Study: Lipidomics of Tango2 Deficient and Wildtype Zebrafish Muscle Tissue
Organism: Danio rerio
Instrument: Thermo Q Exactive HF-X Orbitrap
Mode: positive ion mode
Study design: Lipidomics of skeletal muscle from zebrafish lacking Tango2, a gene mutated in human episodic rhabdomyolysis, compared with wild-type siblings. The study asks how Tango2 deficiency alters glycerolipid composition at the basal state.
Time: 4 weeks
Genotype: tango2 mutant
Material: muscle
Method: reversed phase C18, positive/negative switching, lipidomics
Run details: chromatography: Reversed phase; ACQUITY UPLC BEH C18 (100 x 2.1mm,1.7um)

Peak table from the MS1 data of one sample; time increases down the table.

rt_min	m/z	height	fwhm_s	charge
11.20	626.5223	1.7e6	12	-
11.20	728.6046	1.5e6	13	-
11.20	1577.1372	1.5e6	13	-
11.20	559.5173	1.4e6	8	-
11.20	671.5629	1.2e6	16	-
11.22	523.4730	6.3e6	13	1
11.22	790.5752	4.6e6	8	-
11.22	361.2742	4.5e6	9	-
11.22	563.4655	2.5e6	7	-
11.22	285.2428	1.9e6	5	-
11.24	549.4888	1.1e7	9	1
11.24	589.4815	9.4e6	8	1
11.24	771.6399	8.4e6	11	-
11.24	641.5514	7.2e6	7	1
11.24	592.5392	7.0e6	16	1
11.24	834.6402	6.3e6	13	1
11.24	584.5264	3.6e6	7	-
11.24	735.6602	3.4e6	11	1
11.24	612.5463	2.7e6	9	-
11.24	706.5376	2.5e6	21	-
11.24	554.5516	2.1e6	5	-
11.24	685.4364	1.0e6	7	-
11.26	882.6598	1.7e7	8	1
11.26	687.5564	1.0e7	8	1
11.26	733.5595	8.7e6	20	-
11.26	311.2584	5.7e6	11	-
11.26	916.6800	4.5e6	11	1
11.26	709.5398	2.6e6	5	-
11.26	700.5731	1.4e6	19	-
11.26	314.1215	1.1e6	9	-
11.28	702.5447	1.5e7	9	1
11.28	758.6080	9.8e6	8	1
11.28	747.6403	2.6e6	5	-
11.28	561.5259	2.3e6	8	-
11.31	677.5119	6.6e6	7	1
11.31	672.5574	5.2e6	7	-
11.31	655.5304	4.2e6	7	1
11.31	600.5231	3.5e6	9	-
11.31	439.3787	2.4e6	11	-
11.31	693.4873	2.1e6	9	-
11.31	383.3162	2.0e6	9	-
11.31	878.6250	2.0e6	5	-
11.31	598.5778	1.9e6	5	-
11.31	858.5270	1.3e6	8	-
11.33	780.5513	5.7e6	9	1
11.33	631.4702	5.2e6	8	1
11.33	848.6564	4.2e6	8	-
11.33	846.6004	3.9e6	7	-
11.33	791.6644	3.5e6	5	1
11.33	599.5256	2.9e6	8	-
11.33	792.5895	2.7e6	5	-
11.33	830.5716	2.7e6	4	-
11.33	747.5745	2.2e6	7	-
11.33	551.5514	1.5e6	9	-
11.33	909.2602	1.2e6	7	-
11.35	339.2896	2.1e7	11	1
11.35	636.5574	2.1e7	7	-
11.35	313.2738	2.1e7	8	1
11.35	610.5408	2.0e7	7	1
11.35	679.5673	1.6e7	5	1
11.35	826.6338	1.6e7	8	1
11.35	734.6061	1.3e7	7	1
11.35	838.5601	8.5e6	47	-
11.35	966.6961	6.3e6	7	1
11.35	657.4857	5.9e6	5	-
11.35	714.5429	3.9e6	5	-
11.35	852.5847	3.6e6	9	-
11.35	964.9123	2.9e6	93	-
11.35	704.5537	2.3e6	7	-
11.35	965.8635	2.1e6	25	-
11.35	593.5146	2.0e6	8	-
11.37	839.6330	1.7e7	7	-
11.37	768.6088	1.5e7	7	1
11.37	655.5669	1.5e7	8	1
11.37	800.5544	1.2e7	13	1
11.37	1548.1909	9.2e6	5	1
11.37	783.6400	7.6e6	8	1
11.37	1522.1804	5.3e6	7	1
11.37	725.5111	4.3e6	8	-
11.37	617.5503	4.2e6	16	1
11.37	1260.0242	3.3e6	61	-
11.40	1598.2126	1.5e7	7	1
11.40	1582.2377	1.5e7	7	1
11.40	1572.1947	1.0e7	5	-
11.40	1610.2470	9.1e6	5	1
11.40	1575.2067	7.9e6	5	-
11.40	1556.2272	7.6e6	5	1
11.40	218.8721	7.6e6	7	-
11.40	1562.2052	6.6e6	5	1
11.40	1588.2151	6.6e6	7	-
11.40	524.3716	6.0e6	7	-
11.40	1608.2010	5.0e6	7	-
11.40	809.6526	3.2e6	11	-
11.40	767.5011	3.2e6	7	-
11.40	1536.1996	3.0e6	7	-
11.40	506.3607	2.9e6	7	-
11.40	1597.1955	2.5e6	7	-
11.42	751.5246	1.3e7	9	1
11.42	728.5608	1.0e7	9	1
11.42	578.6601	7.3e6	8	1
